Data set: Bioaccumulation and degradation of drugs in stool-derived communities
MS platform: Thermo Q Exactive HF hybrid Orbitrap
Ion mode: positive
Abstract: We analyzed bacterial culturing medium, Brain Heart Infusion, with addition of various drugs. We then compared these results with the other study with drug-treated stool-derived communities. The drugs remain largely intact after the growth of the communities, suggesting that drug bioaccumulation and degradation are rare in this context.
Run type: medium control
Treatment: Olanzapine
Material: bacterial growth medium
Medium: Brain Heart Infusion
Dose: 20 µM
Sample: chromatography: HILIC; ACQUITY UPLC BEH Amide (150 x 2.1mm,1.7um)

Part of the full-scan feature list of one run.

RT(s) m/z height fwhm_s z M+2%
132 321.145 9.5e5 2 - -
132 602.366 8.7e5 3 - -
132 170.092 8.4e5 2 - -
132 428.250 8.2e5 2 - -
132 618.361 7.4e5 2 - -
132 399.273 7.4e5 2 - -
132 240.123 7.1e5 2 - -
132 210.135 6.9e5 3 - -
132 414.235 6.9e5 2 - -
132 172.956 6.7e5 3 - -
132 228.069 6.3e5 2 - -
132 419.190 6.2e5 2 - -
132 181.072 5.9e5 2 - -
132 477.271 5.5e5 4 1 -
132 442.266 5.3e5 2 - -
132 436.219 5.3e5 2 - -
132 219.124 5.2e5 2 - -
132 519.293 5.1e5 2 - -
132 349.176 5.0e5 3 - -
132 317.171 4.8e5 2 - -
132 339.166 4.2e5 2 - -
132 616.381 4.1e5 3 - -
132 243.183 3.6e5 3 - -
132 455.262 4.1e6 2 1 -
132 115.087 3.0e6 2 - -
132 251.114 3.0e6 2 1 -
132 185.128 2.1e6 2 1 -
132 376.160 1.9e6 2 - -
132 153.054 1.8e6 2 - -
132 258.109 1.7e6 2 - -
132 271.165 1.5e6 2 - -
132 461.333 1.2e6 2 - -
132 225.087 1.2e6 2 - -
132 268.104 1.1e6 2 - -
132 355.161 9.1e5 2 - -
132 547.298 8.0e5 3 1 -
132 182.081 7.8e5 2 - -
132 351.203 7.7e5 2 - -
132 526.271 7.1e5 2 - -
132 358.209 6.8e5 2 - -
132 302.171 6.7e5 3 - -
132 135.030 6.3e5 2 - -
132 441.223 6.3e5 5 - -
132 279.101 6.1e5 2 - -
132 259.129 6.0e5 5 - -
132 99.301 6.0e5 2 - -
132 379.198 5.8e5 2 - -
132 210.111 5.5e5 3 - -
132 99.303 5.0e5 2 - -
132 415.219 4.7e5 3 - -
132 720.381 4.4e5 2 1 -
132 441.246 4.4e5 2 - -
132 62.036 3.9e5 2 - -
132 264.244 3.8e5 2 - -
132 255.134 3.7e5 7 - -
132 404.133 2.2e6 2 1 -
132 358.143 2.1e6 4 1 -
132 604.345 1.7e6 2 1 -
132 239.139 1.6e6 3 - -
132 240.171 1.5e6 2 - -
132 88.076 1.3e6 2 - -
132 209.129 1.2e6 2 - -
132 236.176 1.2e6 2 - -
132 140.082 1.1e6 2 - -
132 335.146 1.1e6 2 - -
132 346.234 1.1e6 4 - -
132 185.092 7.6e5 2 - -
132 258.134 7.4e5 3 - -
132 150.058 6.3e5 6 - -
132 250.119 5.5e5 2 - -
132 123.055 4.6e5 8 - -
132 322.139 3.5e5 2 - -
132 484.277 3.2e5 3 - -
133 689.435 2.4e6 3 1 8
133 235.075 1.5e6 3 - -
133 429.235 9.4e5 2 - -
133 484.313 8.7e5 2 - -
133 232.129 6.3e5 3 - -
133 279.668 5.6e5 2 - -
133 183.077 5.2e5 2 - -
133 653.339 4.3e5 3 - -
133 273.156 4.0e5 2 - -
133 132.572 4.0e5 2 - -
133 368.218 3.7e5 4 - -
133 291.134 3.3e5 3 - -
133 483.288 3.3e5 2 - -
133 132.575 3.3e5 2 - -
133 344.182 2.6e6 2 1 -
133 345.221 1.5e6 3 2 -
133 225.123 1.5e6 3 - -
133 203.129 1.1e6 2 - -
133 264.146 6.4e5 2 - -
133 199.108 5.5e5 4 - -
134 338.182 2.2e6 2 1 -
134 233.103 2.1e6 2 1 -
134 419.232 1.7e6 2 1 -
134 317.182 9.5e5 3 - -
134 162.076 7.4e5 3 - -
134 228.123 6.9e5 2 - -
134 232.168 6.5e5 4 - -
134 193.097 5.7e5 3 - -
134 219.097 5.4e5 4 - -
134 343.188 3.3e6 2 1 -
134 711.070 2.8e6 2 1 100
134 715.064 2.6e6 2 - -
134 709.073 1.4e6 2 - -
134 717.062 1.4e6 2 - -
134 338.050 6.2e5 2 - -
134 719.058 5.3e5 2 - -
134 226.119 4.8e5 3 - -
134 340.047 4.6e5 2 - -
134 303.211 4.2e5 3 - -
134 446.054 4.2e5 2 - -
134 444.057 4.2e5 2 - -
134 272.124 3.9e5 2 - -
134 707.076 3.7e5 2 - -
134 501.055 3.6e5 2 - -
134 553.059 3.4e5 2 - -
134 63.539 3.1e6 2 - -
134 146.081 1.7e6 2 - -
134 394.226 1.5e6 4 - -
134 329.150 1.2e6 2 - -
134 474.235 9.6e5 2 1 -
134 229.083 7.8e5 2 - -
134 334.140 4.8e5 2 - -
134 499.057 4.3e5 2 - -
134 63.790 3.3e5 2 - -
135 202.082 2.7e6 2 - -
135 132.066 2.4e6 3 - -
135 247.108 1.9e6 2 - -
135 279.098 1.2e6 2 - -
135 160.108 2.5e6 2 - -
135 375.191 1.3e6 2 - -
135 185.056 1.3e6 2 - -
135 253.030 8.2e5 2 - -
135 213.087 5.1e5 2 - -
135 167.118 3.9e5 2 - -
135 136.076 3.8e5 7 - -
136 273.192 2.2e6 2 - -
136 63.790 1.5e6 3 - -
136 336.192 1.4e6 3 1 -
136 84.912 1.4e6 2 - -
136 490.276 1.2e6 3 - -
136 157.108 1.2e6 2 - -
136 159.124 1.1e6 2 - -
136 371.193 7.0e5 2 - -
136 332.127 6.5e5 2 - -
136 257.150 6.5e5 5 - -
136 86.909 6.5e5 2 - -
136 237.135 6.2e5 1 - -
136 288.156 5.7e5 5 - -
136 427.207 5.6e5 2 - -
136 194.129 5.1e5 1 - -
136 261.127 4.9e5 2 - -
136 496.276 4.4e5 3 - -
136 119.090 3.4e5 26 - -
136 229.064 4.4e6 2 - -
136 242.186 4.0e6 2 - -
136 141.102 3.4e6 2 - -
136 227.139 3.3e6 3 1 -
136 260.143 2.9e6 2 1 -
136 216.098 2.7e6 4 - -
136 408.224 2.1e6 2 - -
136 196.097 1.8e6 2 - -
136 287.172 1.6e6 2 - -
136 210.101 1.4e6 2 - -
136 199.071 1.0e6 4 - -
136 321.156 6.7e5 2 - -
136 213.160 6.7e5 3 - -
136 417.216 6.4e5 4 - -
136 130.050 5.6e5 6 - -
136 110.072 4.5e5 2 - -
136 459.260 4.1e5 2 - -
136 252.145 3.9e5 3 - -
136 84.081 2.7e6 2 - -
137 159.092 2.7e6 2 - -
137 145.108 2.2e6 2 - -
137 477.238 2.2e6 3 - -
137 206.095 1.5e6 2 - -
137 215.139 1.3e6 2 - -
137 515.194 1.2e6 2 - -
137 114.893 1.1e6 3 - -
137 96.310 1.0e6 2 - -
137 192.096 9.9e5 2 - -
137 269.126 9.0e5 2 - -
137 268.202 8.0e5 2 - -
137 96.312 7.8e5 2 - -
137 554.337 7.6e5 2 - -
137 210.129 4.1e6 2 - -
137 146.060 4.0e6 2 - -
137 144.081 3.6e6 2 - -
137 664.190 2.8e6 2 - -
137 91.055 2.6e6 2 - -
137 499.199 2.6e6 2 - -
137 132.081 2.2e6 2 - -
137 591.290 1.5e6 5 1 -
137 190.086 1.4e6 2 - -
137 93.070 1.4e6 2 - -
137 77.039 1.3e6 2 - -
137 207.113 1.2e6 2 - -
137 166.687 1.2e6 2 - -
137 354.942 9.7e5 2 - -
137 119.073 9.3e5 2 - -
137 317.928 8.8e5 2 - -
137 170.060 8.7e5 2 - -
137 320.172 7.9e5 2 - -
137 171.113 5.3e5 6 - -
137 211.144 4.8e5 3 - -
138 457.196 2.7e6 2 - -
138 484.044 2.5e6 2 - -
138 130.065 2.3e6 3 - -
138 315.182 1.6e6 2 - -
138 315.930 1.5e6 2 - -
138 353.137 1.5e6 2 - -
138 545.118 1.3e6 2 - -
138 165.488 1.1e6 2 - -
138 240.145 8.3e5 2 - -
138 629.246 5.4e5 2 - -
138 112.896 3.6e6 3 - -
138 282.049 3.6e6 3 - -
138 528.995 2.3e6 2 - -
138 252.046 2.2e6 3 - -
138 553.335 1.9e6 6 - -
138 404.135 1.7e6 4 - -
138 244.093 1.4e6 4 - -
138 112.051 1.2e6 2 - -
138 60.499 9.0e5 2 - -
138 297.132 8.8e5 2 - -
138 131.118 4.0e6 2 - -
138 409.921 3.5e6 2 - -
138 206.886 2.9e6 2 - -
138 124.923 2.6e6 2 - -
138 471.201 1.8e6 2 - -
138 437.216 1.3e6 4 - -
138 114.092 1.2e6 5 - -
138 331.117 1.2e6 2 - -
138 411.919 1.1e6 2 - -
138 117.102 9.9e5 2 - -
138 201.089 9.7e5 3 - -
138 488.096 7.1e5 3 - -
138 394.209 6.0e5 2 - -
139 411.048 2.4e6 2 - -
139 433.245 2.2e6 3 - -
139 465.175 1.7e6 2 - -
139 293.973 1.6e6 2 - -
139 208.884 8.4e5 2 - -
139 302.524 4.8e5 3 - -
139 377.064 4.1e6 2 - -
139 399.260 1.8e6 5 - -
139 427.219 1.8e6 2 - -
139 377.935 1.5e6 2 - -
139 292.845 1.4e6 2 - -
139 461.026 1.4e6 1 - -
139 302.150 1.2e6 3 - -
139 345.184 1.1e6 2 - -
139 249.127 1.1e6 2 - -
139 403.149 9.3e5 2 - -
139 441.234 6.7e5 3 - -
140 265.112 3.2e6 3 - -
140 173.129 2.8e6 2 - -
140 459.898 1.5e6 2 - -
140 301.095 1.2e6 5 - -
140 558.313 6.5e5 2 - -
140 75.816 3.4e5 3 - -
140 524.308 2.3e6 3 1 -
140 132.528 1.4e6 4 - -
140 195.161 1.4e6 2 - -
140 131.678 1.4e6 2 - -
140 75.032 9.0e5 2 - -
140 469.188 8.1e5 3 - -
140 280.819 7.0e5 3 - -
140 209.128 2.7e6 2 - -
140 242.161 1.8e6 2 - -
140 431.232 1.4e6 4 - -
140 305.066 1.4e6 3 - -
140 548.306 1.1e6 2 - -
140 359.229 8.8e5 3 - -
140 728.407 8.2e5 2 - -
140 447.228 7.2e5 2 - -
140 482.298 5.6e5 3 - -
140 389.028 5.2e5 2 - -
140 70.066 5.0e5 2 - -
141 300.042 1.8e6 2 - -
141 618.259 1.4e6 2 - -
141 171.113 8.4e5 2 - -
141 334.179 5.3e5 2 - -
141 171.149 5.1e5 2 - -
141 192.087 4.8e5 2 - -
141 295.165 2.8e6 3 - -
141 196.097 2.1e6 2 - -
141 227.139 1.3e6 2 - -
141 292.165 8.0e5 2 - -
141 607.381 6.6e5 2 - -
141 146.165 6.2e5 2 - -
141 616.340 4.9e5 2 - -
142 69.070 4.4e6 1 - -
142 330.166 4.0e6 5 1 -
142 203.223 3.9e6 2 - -
142 326.148 2.6e6 3 - -
142 360.192 1.7e6 2 - -
142 588.350 1.6e6 2 1 -
142 332.218 1.6e6 4 - -
142 130.086 1.3e6 3 - -
142 230.152 1.1e6 3 - -
142 765.486 1.1e6 2 - -
142 711.863 1.0e6 2 - -
142 384.190 9.8e5 2 - -
142 286.140 9.0e5 6 - -
142 669.301 7.7e5 2 - -
142 397.185 7.2e5 2 - -
142 182.985 4.3e5 2 - -
142 144.102 4.1e6 2 - -
142 182.081 3.3e6 2 - -
142 233.044 2.0e6 2 - -
142 270.156 1.8e6 3 - -
142 160.097 1.7e6 2 - -
142 368.122 1.7e6 3 - -
142 631.345 1.6e6 2 - -
142 550.793 1.6e6 2 2 -
142 131.678 1.5e6 2 - -
142 370.174 1.1e6 7 - -
142 158.027 1.0e6 2 - -
142 213.123 8.3e5 2 - -
142 235.119 7.4e5 2 - -
142 222.197 6.4e5 2 - -
142 104.107 5.8e5 2 - -
142 626.307 5.8e5 2 - -
142 425.276 4.8e5 2 - -
142 86.321 4.5e5 3 - -
142 360.132 2.9e6 2 - -
142 212.139 2.7e6 2 - -
142 461.261 2.3e6 2 1 -
142 356.158 2.0e6 1 - -
142 318.202 2.0e6 2 - -
142 358.120 1.6e6 2 - -
142 547.297 1.3e6 3 - -
142 227.152 1.1e6 4 - -
142 204.123 1.1e6 2 - -
142 539.319 1.0e6 2 - -
142 242.114 9.7e5 2 - -
142 102.092 8.9e5 2 - -
142 260.053 8.2e5 1 - -
142 300.192 8.0e5 2 - -
142 379.207 7.9e5 3 - -
142 751.365 7.7e5 2 - -
142 366.202 7.4e5 3 - -
143 838.445 3.5e6 2 1 -
143 275.171 2.9e6 2 - -
143 320.163 2.9e6 2 - -
143 617.329 1.9e6 1 - -
143 614.306 1.8e6 4 - -
143 591.254 1.4e6 2 - -
143 102.055 7.7e5 2 - -
143 199.108 6.7e5 2 - -
143 329.182 4.3e6 3 - -
143 249.127 4.1e6 3 - -
143 326.207 2.7e6 4 - -
143 346.234 2.5e6 3 - -
143 104.071 1.9e6 3 - -
143 821.440 1.8e6 3 - -
143 281.150 1.7e6 3 - -
143 859.396 1.3e6 1 - -
144 117.726 3.7e6 2 - -
144 553.298 3.0e6 3 1 -
144 140.068 1.7e6 3 - -
144 198.124 1.0e6 4 - -
144 462.304 3.9e6 2 - -
144 257.147 2.3e6 2 - -
144 443.286 3.1e6 2 - -
144 236.162 2.6e6 2 - -
144 118.449 2.4e6 3 - -
144 187.108 1.2e6 3 - -
145 70.066 2.1e6 3 - -
145 97.076 1.8e6 2 - -
145 405.271 1.4e6 2 - -
145 292.166 3.3e6 2 - -
145 62.061 3.2e6 2 - -
145 326.148 3.1e6 2 - -
146 600.246 3.5e6 2 1 -
146 673.296 2.3e6 4 - -
146 300.192 2.0e6 2 - -
146 876.401 1.7e6 2 - -
146 151.057 1.5e6 2 - -
146 64.038 1.2e6 2 - -
146 392.229 1.1e6 2 - -
146 371.193 8.2e5 2 - -
146 200.165 6.7e5 5 - -
146 208.181 4.4e6 2 - -
146 805.391 3.0e6 2 1 -
146 224.139 2.3e6 2 - -
146 389.239 1.9e6 2 - -
146 510.329 1.7e6 2 - -
146 243.109 1.6e6 4 - -
146 100.076 1.4e6 3 - -
146 486.292 1.2e6 2 - -
146 610.356 1.0e6 2 - -
146 383.229 9.8e5 2 - -
146 366.203 9.7e5 2 - -
146 371.229 9.7e5 2 - -
146 751.367 7.6e5 2 - -
